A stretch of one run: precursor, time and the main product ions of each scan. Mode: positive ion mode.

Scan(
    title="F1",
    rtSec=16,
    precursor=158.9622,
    mz=[90.9760, 106.9871, 115.9951, 118.9446, 125.9607, 128.0535, 128.9481, 131.0408, 133.0495, 135.9441, 141.9552, 145.0651, 145.9249, 146.9587, 147.0659, 148.9766, 149.0101, 151.1109, 158.9633],
    RelativeIntensity=[100, 15, 14, 15, 16, 15, 28, 14, 12, 38, 65, 17, 15, 19, 11, 23, 13, 12, 11]
)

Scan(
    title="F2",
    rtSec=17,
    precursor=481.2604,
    mz=[136.0933, 219.1312, 223.0444, 226.9474, 241.0978, 244.9340, 246.1107, 270.9754, 299.0555, 329.0616, 338.8622, 341.0816, 347.9119, 348.8640, 349.1914, 352.8114, 359.8766, 369.8621, 381.0432, 390.8289, 392.7951, 432.9136, 444.8159, 451.8424, 462.1539, 472.0193, 479.2115, 481.2619],
    RelativeIntensity=[11, 10, 13, 9, 9, 12, 8, 10, 9, 13, 8, 12, 11, 7, 7, 8, 7, 8, 11, 23, 14, 9, 11, 8, 8, 7, 7, 100]
)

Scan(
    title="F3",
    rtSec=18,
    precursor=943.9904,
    mz=[198.1195, 396.8423, 433.9177, 495.7520, 534.8152, 644.0198, 654.8434, 683.3339, 692.7350, 706.2042, 712.7225, 713.7871, 717.6671, 725.8032, 728.7092, 731.1983, 733.2899, 736.6031, 763.7206, 784.2241, 786.2025, 792.6739, 828.6397, 845.7379, 856.2493, 886.7577, 942.4678, 943.9930],
    RelativeIntensity=[7, 5, 6, 8, 5, 5, 6, 8, 5, 7, 14, 5, 8, 8, 6, 17, 5, 7, 5, 7, 7, 6, 4, 5, 6, 5, 4, 100]
)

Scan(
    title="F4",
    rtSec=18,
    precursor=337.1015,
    mz=[222.1284, 249.2809, 281.1531, 337.1010],
    RelativeIntensity=[9, 12, 7, 100]
)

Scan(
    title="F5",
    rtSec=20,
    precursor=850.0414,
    mz=[175.9859, 182.9740, 243.9401, 245.9240, 278.9727, 315.0029, 337.9491, 411.9327, 457.9779, 471.9849, 532.8139, 563.9581, 607.3383, 610.7358, 636.7202, 670.6848, 675.9730, 676.0370, 690.3651, 696.8799, 718.8224, 756.7086, 765.6093, 770.8676, 807.8323, 808.0020, 808.1334, 809.0080],
    RelativeIntensity=[9, 10, 8, 7, 7, 7, 9, 11, 10, 9, 7, 16, 7, 8, 7, 8, 13, 7, 7, 7, 7, 9, 7, 9, 7, 100, 9, 16]
)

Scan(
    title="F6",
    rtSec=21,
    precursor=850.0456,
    mz=[122.9903, 212.9140, 233.9775, 274.9727, 291.9362, 317.9283, 359.9615, 401.9659, 429.9960, 436.9920, 476.7202, 543.9595, 563.9431, 575.7844, 583.9697, 592.7047, 655.9416, 658.8912, 675.9713, 676.9768, 715.4206, 741.7510, 754.7651, 808.0002, 808.4349, 808.9943, 810.0124, 850.0555],
    RelativeIntensity=[8, 10, 9, 10, 10, 10, 7, 7, 8, 10, 8, 8, 12, 7, 8, 7, 12, 11, 18, 8, 8, 7, 11, 100, 8, 7, 7, 30]
)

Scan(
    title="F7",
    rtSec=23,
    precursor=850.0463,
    mz=[155.9818, 185.9426, 337.9328, 340.9255, 358.9207, 376.9165, 387.8914, 390.8964, 408.8444, 429.9475, 431.9374, 445.7318, 454.7599, 523.9579, 530.8413, 587.7629, 588.8132, 625.7334, 631.1927, 643.8326, 675.9969, 714.7667, 750.7538, 767.9592, 808.0042, 808.9894, 809.9965, 850.0405],
    RelativeIntensity=[6, 6, 12, 7, 7, 10, 8, 7, 6, 10, 13, 12, 7, 6, 6, 7, 10, 6, 7, 7, 8, 11, 6, 10, 100, 16, 6, 15]
)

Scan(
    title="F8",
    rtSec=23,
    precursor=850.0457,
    mz=[184.9587, 227.9679, 245.9342, 247.8841, 250.8972, 256.9833, 262.1849, 264.9367, 317.9243, 335.9456, 339.9388, 391.9431, 568.8080, 574.8112, 607.7509, 611.7341, 619.8448, 631.8751, 677.0093, 695.9894, 703.8441, 725.7825, 780.6785, 807.9914, 808.0818, 808.9976, 809.9993, 850.0516],
    RelativeIntensity=[9, 12, 17, 10, 8, 10, 9, 8, 14, 10, 9, 9, 9, 8, 14, 12, 11, 8, 9, 9, 9, 9, 10, 100, 18, 12, 8, 14]
)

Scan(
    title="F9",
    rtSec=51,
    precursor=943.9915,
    mz=[296.9586, 514.7104, 523.7487, 612.8104, 613.7789, 660.7074, 681.8843, 693.0652, 702.3879, 722.7493, 773.8153, 777.6243, 778.4510, 800.9965, 805.1940, 811.8983, 855.4351, 868.6846, 943.9893],
    RelativeIntensity=[6, 10, 11, 6, 11, 7, 6, 9, 6, 7, 6, 7, 9, 8, 6, 9, 7, 5, 100]
)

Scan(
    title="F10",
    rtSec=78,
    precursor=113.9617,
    mz=[86.0588, 90.9475, 100.0144, 100.9444, 108.9577, 113.9627],
    RelativeIntensity=[13, 100, 12, 7, 31, 90]
)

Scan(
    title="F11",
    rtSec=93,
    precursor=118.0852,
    mz=[107.0093, 118.0844],
    RelativeIntensity=[11, 100]
)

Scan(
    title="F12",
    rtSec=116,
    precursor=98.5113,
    mz=[86.0049, 87.0010, 96.0075],
    RelativeIntensity=[11, 54, 100]
)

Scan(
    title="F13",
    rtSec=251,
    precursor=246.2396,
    mz=[106.0792, 123.0786, 131.0072, 136.9228, 184.9933, 198.9865, 220.9724, 222.9199, 228.2328, 246.2384],
    RelativeIntensity=[4, 8, 10, 7, 7, 7, 9, 4, 19, 100]
)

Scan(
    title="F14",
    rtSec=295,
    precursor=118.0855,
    mz=[118.0848],
    RelativeIntensity=[100]
)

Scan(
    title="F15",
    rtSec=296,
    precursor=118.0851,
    mz=[76.9269, 84.0181, 104.0321, 118.0852],
    RelativeIntensity=[13, 11, 8, 100]
)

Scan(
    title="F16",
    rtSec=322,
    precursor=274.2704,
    mz=[163.0263, 189.0516, 230.8772, 231.9918, 238.0043, 246.9871, 250.9355, 257.2643, 274.2726],
    RelativeIntensity=[8, 12, 6, 6, 10, 5, 16, 10, 100]
)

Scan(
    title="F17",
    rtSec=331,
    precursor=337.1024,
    mz=[124.0269, 223.0367, 234.9234, 241.9359, 263.0130, 270.9562, 277.0872, 281.0128, 294.9260, 317.9413, 331.2104, 331.7169, 335.2878, 337.1070],
    RelativeIntensity=[14, 11, 13, 6, 21, 8, 8, 10, 6, 8, 10, 7, 10, 100]
)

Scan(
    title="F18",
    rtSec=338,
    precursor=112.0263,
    mz=[87.0015, 88.0032, 89.0021, 93.0201, 95.0092, 106.0296, 112.0268],
    RelativeIntensity=[17, 14, 10, 81, 9, 12, 100]
)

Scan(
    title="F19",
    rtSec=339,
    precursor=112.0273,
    mz=[79.0142, 88.0221, 89.0113, 93.0191, 97.0049, 97.0212, 97.9849, 99.0102, 112.0264],
    RelativeIntensity=[9, 10, 5, 41, 10, 8, 7, 6, 100]
)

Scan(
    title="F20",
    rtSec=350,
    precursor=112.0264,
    mz=[74.9968, 84.0115, 88.0056, 90.0188, 93.0205, 99.0258, 112.0275],
    RelativeIntensity=[19, 10, 13, 21, 19, 13, 100]
)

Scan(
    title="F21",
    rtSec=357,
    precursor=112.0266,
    mz=[84.0143, 89.0018, 93.0210, 94.0207, 97.0088, 99.0174, 112.0262],
    RelativeIntensity=[14, 15, 43, 12, 13, 16, 100]
)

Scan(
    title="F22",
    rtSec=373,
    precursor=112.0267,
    mz=[84.0166, 93.0268, 97.0120, 99.0211, 102.0215, 103.0227, 106.0141, 106.9618, 108.9570, 112.0264],
    RelativeIntensity=[17, 30, 14, 30, 9, 11, 11, 10, 10, 100]
)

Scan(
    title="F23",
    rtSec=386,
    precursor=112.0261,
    mz=[75.0058, 84.0131, 93.0199, 97.9986, 99.0187, 99.9441, 112.0260],
    RelativeIntensity=[12, 10, 100, 7, 23, 8, 32]
)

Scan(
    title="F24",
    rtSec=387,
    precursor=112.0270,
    mz=[79.0180, 84.0149, 90.0134, 93.0190, 96.0075, 97.0077, 99.0184, 101.0170, 102.0253, 103.0261, 112.0265],
    RelativeIntensity=[10, 45, 7, 20, 8, 10, 28, 9, 9, 12, 100]
)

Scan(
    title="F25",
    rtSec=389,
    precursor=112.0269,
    mz=[89.0025, 93.0186, 94.9120, 97.0084, 99.0156, 106.0132, 109.0165, 112.0270],
    RelativeIntensity=[22, 53, 5, 20, 13, 11, 8, 100]
)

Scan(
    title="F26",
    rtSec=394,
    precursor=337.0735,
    mz=[84.9567, 169.0202, 172.9390, 234.9768, 252.9253, 258.9568, 263.0020, 285.0269, 286.8166, 297.1461, 299.0638, 313.8823, 335.2106, 337.0701],
    RelativeIntensity=[7, 25, 5, 12, 7, 16, 11, 14, 10, 8, 14, 10, 14, 100]
)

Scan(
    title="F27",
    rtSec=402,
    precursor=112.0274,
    mz=[84.0150, 88.0061, 89.0000, 90.0136, 93.0190, 99.0198, 100.0163, 106.0289, 112.0268],
    RelativeIntensity=[17, 10, 11, 14, 34, 28, 13, 13, 100]
)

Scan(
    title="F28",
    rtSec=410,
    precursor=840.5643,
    mz=[133.0838, 155.0614, 177.1160, 191.1198, 199.0865, 224.9340, 233.1867, 238.9071, 255.1634, 255.9841, 303.2203, 352.9340, 353.1995, 478.9681, 500.0368, 542.3945, 615.7628, 630.4168, 652.7415, 696.0595, 733.7349, 747.6416, 809.9786, 821.7468, 823.5426, 823.6047, 824.5339, 840.5632],
    RelativeIntensity=[10, 8, 7, 6, 5, 7, 8, 7, 6, 5, 7, 5, 5, 5, 6, 8, 7, 6, 5, 6, 6, 5, 8, 6, 12, 8, 9, 100]
)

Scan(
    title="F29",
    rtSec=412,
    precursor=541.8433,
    mz=[87.0490, 89.0596, 133.0850, 144.0731, 177.1091, 178.1135, 188.0814, 188.1013, 210.1170, 232.1274, 254.1409, 276.1535, 320.1792, 327.2024, 337.2215, 348.2481, 370.2346, 390.2636, 391.1972, 459.2784, 476.3016, 477.2730, 503.3040, 507.4889, 530.8610, 531.3538, 533.3061, 534.8333],
    RelativeIntensity=[20, 29, 100, 27, 42, 22, 15, 41, 22, 37, 42, 47, 20, 22, 20, 24, 16, 15, 15, 23, 15, 16, 16, 17, 31, 15, 25, 17]
)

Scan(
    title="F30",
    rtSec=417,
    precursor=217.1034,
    mz=[130.0780, 149.0226, 151.9337, 163.9278, 167.0214, 170.9657, 195.0171, 217.1024],
    RelativeIntensity=[10, 12, 6, 16, 8, 13, 11, 100]
)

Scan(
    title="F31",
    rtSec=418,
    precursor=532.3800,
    mz=[87.0430, 89.0571, 121.0626, 165.0814, 177.1118, 234.1949, 251.9856, 306.9992, 320.9756, 324.8835, 330.8802, 359.2001, 375.8458, 381.9339, 391.9591, 403.2162, 404.2362, 409.0226, 424.9828, 456.9672, 461.0837, 496.2415, 515.3137, 515.3589, 516.3621, 519.5103, 525.1019, 532.3742],
    RelativeIntensity=[8, 15, 10, 15, 9, 12, 15, 10, 10, 10, 10, 9, 16, 9, 10, 7, 10, 12, 10, 7, 11, 11, 10, 41, 8, 9, 9, 100]
)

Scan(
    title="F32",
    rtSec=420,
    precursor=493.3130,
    mz=[177.0963, 186.9091, 188.1013, 233.1815, 234.9930, 265.1565, 270.0728, 272.9891, 297.0699, 332.9741, 376.9732, 380.8667, 382.9246, 385.2153, 400.9218, 408.9248, 425.0427, 442.8821, 466.9176, 473.3413, 493.3122],
    RelativeIntensity=[9, 9, 8, 5, 9, 9, 8, 6, 7, 9, 9, 6, 8, 8, 6, 5, 9, 9, 7, 12, 100]
)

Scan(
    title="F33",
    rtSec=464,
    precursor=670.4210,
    mz=[171.0614, 177.1058, 227.1229, 232.0919, 282.1698, 419.2292, 435.2107, 557.2829, 597.3182, 617.7360, 650.4362, 661.7018, 666.4772, 667.4754, 670.4205],
    RelativeIntensity=[2, 2, 2, 5, 2, 3, 2, 2, 2, 2, 4, 2, 4, 4, 100]
)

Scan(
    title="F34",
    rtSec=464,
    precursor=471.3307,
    mz=[87.0433, 89.0563, 121.0633, 133.0806, 134.0898, 149.0915, 165.0847, 167.1056, 177.1076, 191.1039, 209.1121, 221.1323, 233.1864, 235.1983, 266.1545, 271.1557, 277.2128, 278.2185, 315.1762, 322.2416, 345.7596, 345.8761, 359.2078, 360.2093, 400.7342, 464.8092, 465.3131, 471.3354],
    RelativeIntensity=[26, 13, 27, 55, 11, 16, 30, 17, 32, 20, 21, 18, 21, 10, 11, 22, 73, 11, 16, 21, 17, 14, 44, 18, 12, 15, 17, 100]
)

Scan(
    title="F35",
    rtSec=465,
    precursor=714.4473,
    mz=[127.0349, 133.1007, 155.0656, 171.0606, 183.0934, 184.9928, 214.1160, 218.0718, 232.0941, 235.1911, 243.1208, 246.1064, 259.1135, 287.1477, 375.1978, 391.1917, 435.2024, 435.2232, 463.2624, 510.2867, 631.7507, 641.3481, 642.3528, 680.9835, 710.4788, 711.4916, 711.5398, 714.4501],
    RelativeIntensity=[2, 2, 2, 3, 2, 2, 2, 4, 2, 2, 3, 2, 2, 5, 2, 2, 2, 3, 3, 2, 2, 2, 2, 2, 3, 3, 3, 100]
)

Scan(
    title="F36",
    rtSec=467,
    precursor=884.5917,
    mz=[105.1252, 131.0572, 133.0824, 147.0742, 148.0824, 177.1146, 177.1294, 178.1245, 218.1566, 221.1297, 233.1885, 234.1882, 236.2137, 259.2053, 277.2159, 307.1840, 309.1974, 372.8869, 419.2073, 496.4088, 590.8555, 714.7240, 736.8260, 757.4916, 801.9799, 867.5460, 867.5933, 884.5943],
    RelativeIntensity=[7, 4, 5, 4, 4, 5, 4, 5, 7, 4, 14, 7, 5, 6, 13, 7, 4, 4, 7, 4, 5, 4, 4, 4, 4, 5, 5, 100]
)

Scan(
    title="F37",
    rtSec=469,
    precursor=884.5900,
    mz=[89.0551, 119.0442, 121.0565, 149.0955, 165.0843, 167.1135, 215.0882, 233.1877, 243.1126, 263.1489, 277.2094, 321.2330, 360.9268, 400.7952, 459.7216, 523.8177, 542.8035, 561.9246, 564.7151, 638.8110, 670.7502, 758.5862, 814.5436, 825.6105, 867.5745, 868.5645, 869.5809, 884.5927],
    RelativeIntensity=[5, 9, 5, 6, 5, 6, 5, 25, 12, 8, 14, 6, 7, 7, 12, 7, 6, 6, 6, 6, 7, 6, 7, 5, 7, 10, 7, 100]
)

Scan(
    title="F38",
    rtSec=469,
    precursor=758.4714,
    mz=[87.0361, 105.0636, 133.0777, 149.0896, 171.0832, 183.0951, 184.1079, 199.0969, 215.0878, 232.0897, 233.1903, 320.8086, 347.1703, 349.1665, 370.9821, 419.2062, 419.2237, 463.2382, 507.2823, 557.1412, 652.9039, 685.3847, 686.3622, 732.1990, 754.5197, 755.5134, 756.4610, 758.4733],
    RelativeIntensity=[2, 2, 4, 2, 3, 4, 3, 6, 2, 2, 4, 3, 4, 2, 2, 3, 5, 4, 3, 2, 4, 3, 3, 2, 7, 2, 6, 100]
)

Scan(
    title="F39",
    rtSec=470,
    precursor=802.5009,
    mz=[89.0591, 118.0724, 134.0884, 163.0708, 216.0916, 233.1884, 236.2039, 243.1171, 257.1339, 287.1442, 293.8499, 396.8536, 420.2449, 475.2719, 497.9263, 542.4559, 542.8002, 551.3222, 567.2963, 589.7237, 628.8712, 685.2949, 696.4503, 755.1867, 781.4465, 798.5476, 799.5475, 802.5024],
    RelativeIntensity=[6, 3, 3, 4, 4, 3, 3, 5, 3, 10, 3, 3, 5, 5, 4, 3, 3, 3, 3, 3, 3, 3, 3, 3, 3, 11, 5, 100]
)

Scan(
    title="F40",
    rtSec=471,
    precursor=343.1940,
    mz=[161.0622, 163.0260, 167.0194, 167.0684, 190.9708, 199.0290, 207.0576, 255.9327, 270.8960, 290.1609, 317.1659, 321.1759, 327.1881, 330.6704, 343.1947],
    RelativeIntensity=[7, 7, 11, 7, 9, 9, 7, 10, 10, 8, 7, 6, 10, 6, 100]
)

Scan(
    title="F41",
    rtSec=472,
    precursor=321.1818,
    mz=[107.0711, 121.0629, 143.0000, 151.0943, 161.0513, 163.0286, 163.0431, 168.0621, 172.9875, 189.0390, 199.0710, 218.0936, 231.1798, 246.9018, 251.0778, 277.1511, 277.8585, 281.0915, 281.1428, 299.0627, 299.9940, 305.2509, 321.1796],
    RelativeIntensity=[12, 13, 11, 8, 11, 12, 12, 11, 6, 9, 5, 10, 7, 10, 15, 9, 8, 10, 8, 5, 12, 11, 100]
)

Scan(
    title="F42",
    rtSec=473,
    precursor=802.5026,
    mz=[86.0909, 159.0935, 177.1102, 180.0732, 199.0889, 211.1288, 215.0835, 235.1912, 243.1291, 257.1327, 287.1391, 321.2387, 359.9037, 375.1899, 405.1992, 462.7072, 480.2668, 549.1908, 553.3076, 558.8896, 617.9139, 661.0104, 669.4081, 729.4175, 798.5500, 799.5593, 800.5538, 802.5040],
    RelativeIntensity=[3, 4, 3, 3, 8, 4, 8, 3, 4, 4, 6, 4, 3, 7, 3, 4, 4, 4, 4, 3, 3, 4, 5, 5, 21, 5, 7, 100]
)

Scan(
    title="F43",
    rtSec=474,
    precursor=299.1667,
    mz=[82.9452, 149.0176, 207.0514, 211.0732, 257.2502, 257.9908, 283.1717, 296.9809, 299.1654],
    RelativeIntensity=[9, 8, 8, 9, 10, 7, 12, 8, 100]
)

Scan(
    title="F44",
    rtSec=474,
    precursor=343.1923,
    mz=[121.0706, 148.0555, 184.8712, 196.0822, 197.9448, 227.0754, 249.0287, 257.9970, 268.9583, 283.1797, 299.0077, 299.1505, 318.9919, 323.9918, 327.1855, 327.2158, 328.2030, 341.1751, 343.1954],
    RelativeIntensity=[4, 10, 8, 11, 8, 5, 7, 12, 7, 10, 8, 6, 6, 8, 15, 6, 5, 11, 100]
)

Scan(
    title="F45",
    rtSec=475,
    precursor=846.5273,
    mz=[97.0602, 115.9981, 127.0317, 233.1893, 262.1022, 315.1705, 419.2313, 431.9299, 438.8878, 466.3139, 495.7572, 612.2217, 615.7859, 625.3961, 657.0006, 662.6755, 663.7510, 718.6840, 746.8417, 756.6022, 763.3259, 774.0385, 808.0056, 808.9998, 809.9419, 842.5762, 843.4161, 846.5264],
    RelativeIntensity=[6, 9, 12, 6, 6, 7, 12, 6, 7, 6, 6, 6, 6, 6, 5, 6, 6, 7, 10, 6, 7, 6, 15, 8, 6, 17, 8, 100]
)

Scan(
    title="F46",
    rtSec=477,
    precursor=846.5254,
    mz=[87.0420, 133.0791, 170.0982, 177.1165, 183.1004, 209.1163, 233.1856, 233.2229, 249.0971, 259.1111, 271.1438, 277.2202, 320.1448, 363.1282, 366.7607, 419.2324, 435.2155, 509.2816, 529.0191, 551.2758, 591.9017, 807.9917, 809.2606, 842.5767, 843.5585, 843.5906, 844.9464, 846.5258],
    RelativeIntensity=[6, 8, 8, 7, 6, 7, 11, 6, 6, 6, 6, 7, 9, 6, 6, 9, 6, 6, 6, 6, 6, 10, 6, 22, 11, 11, 6, 100]
)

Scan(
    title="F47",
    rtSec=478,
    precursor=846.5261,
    mz=[155.0675, 158.0525, 232.0900, 235.1886, 243.9381, 261.2220, 303.1163, 331.1680, 332.1824, 347.9932, 376.2161, 421.0789, 467.1222, 507.2651, 523.2686, 524.2686, 538.9653, 543.9659, 613.9779, 648.2426, 667.9339, 714.4376, 785.3427, 808.0063, 842.5500, 842.5991, 843.5817, 846.5336],
    RelativeIntensity=[8, 9, 8, 8, 8, 7, 7, 7, 12, 9, 11, 8, 7, 7, 9, 7, 9, 8, 8, 7, 7, 7, 11, 20, 18, 23, 13, 100]
)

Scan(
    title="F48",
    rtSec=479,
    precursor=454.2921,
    mz=[80.0532, 87.0401, 89.0620, 133.0811, 134.0840, 163.1082, 165.0954, 165.1102, 166.0900, 218.0680, 222.9901, 231.0438, 233.1859, 239.1560, 260.1724, 277.2096, 294.8820, 304.1951, 359.9966, 382.8517, 387.7386, 389.2121, 420.2166, 445.2671, 446.2789, 451.2940, 452.2868, 454.2984],
    RelativeIntensity=[73, 53, 57, 47, 45, 47, 39, 57, 39, 49, 51, 45, 63, 53, 55, 73, 55, 65, 55, 43, 45, 100, 45, 78, 65, 65, 53, 43]
)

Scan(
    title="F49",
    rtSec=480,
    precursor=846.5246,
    mz=[89.0514, 133.0828, 183.0936, 193.1227, 200.0947, 214.1192, 227.1111, 258.1328, 288.1539, 296.9932, 312.8458, 367.2555, 424.2235, 447.8060, 479.2355, 479.2694, 543.8007, 584.3877, 646.8887, 675.9715, 682.2367, 716.7250, 758.8933, 808.0038, 829.4992, 842.5873, 843.5901, 846.5284],
    RelativeIntensity=[8, 6, 6, 6, 6, 7, 8, 6, 6, 7, 6, 6, 6, 6, 7, 7, 7, 6, 9, 8, 6, 6, 7, 23, 7, 26, 10, 100]
)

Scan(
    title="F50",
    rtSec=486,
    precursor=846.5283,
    mz=[199.0209, 199.0908, 210.9177, 228.1239, 247.9321, 315.1581, 345.9113, 375.2002, 435.2245, 438.7837, 465.2760, 470.9467, 490.9383, 525.9871, 551.2882, 572.9329, 577.8764, 580.3498, 620.8272, 631.7846, 675.9946, 704.7368, 754.0534, 762.0338, 808.0253, 842.5853, 843.5619, 846.5288],
    RelativeIntensity=[5, 8, 7, 9, 5, 7, 7, 8, 14, 5, 11, 5, 8, 11, 5, 7, 5, 5, 5, 6, 7, 6, 6, 6, 12, 21, 22, 100]
)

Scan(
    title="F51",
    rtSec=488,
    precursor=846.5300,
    mz=[155.0732, 159.0975, 228.1300, 232.0917, 262.9141, 287.1485, 299.9303, 377.8953, 378.9034, 428.8844, 508.2863, 510.2834, 523.2639, 524.2265, 549.0604, 585.8295, 595.3453, 613.3216, 713.4174, 716.9003, 773.4242, 789.6064, 805.4191, 807.9752, 808.0125, 842.5108, 842.5712, 846.5288],
    RelativeIntensity=[8, 8, 10, 9, 6, 6, 6, 7, 6, 6, 8, 8, 6, 7, 7, 7, 6, 6, 10, 6, 12, 8, 6, 9, 7, 14, 28, 100]
)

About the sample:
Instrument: maXis 4G
Study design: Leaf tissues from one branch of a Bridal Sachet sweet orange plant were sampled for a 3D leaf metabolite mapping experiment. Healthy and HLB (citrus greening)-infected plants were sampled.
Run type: blank
Project: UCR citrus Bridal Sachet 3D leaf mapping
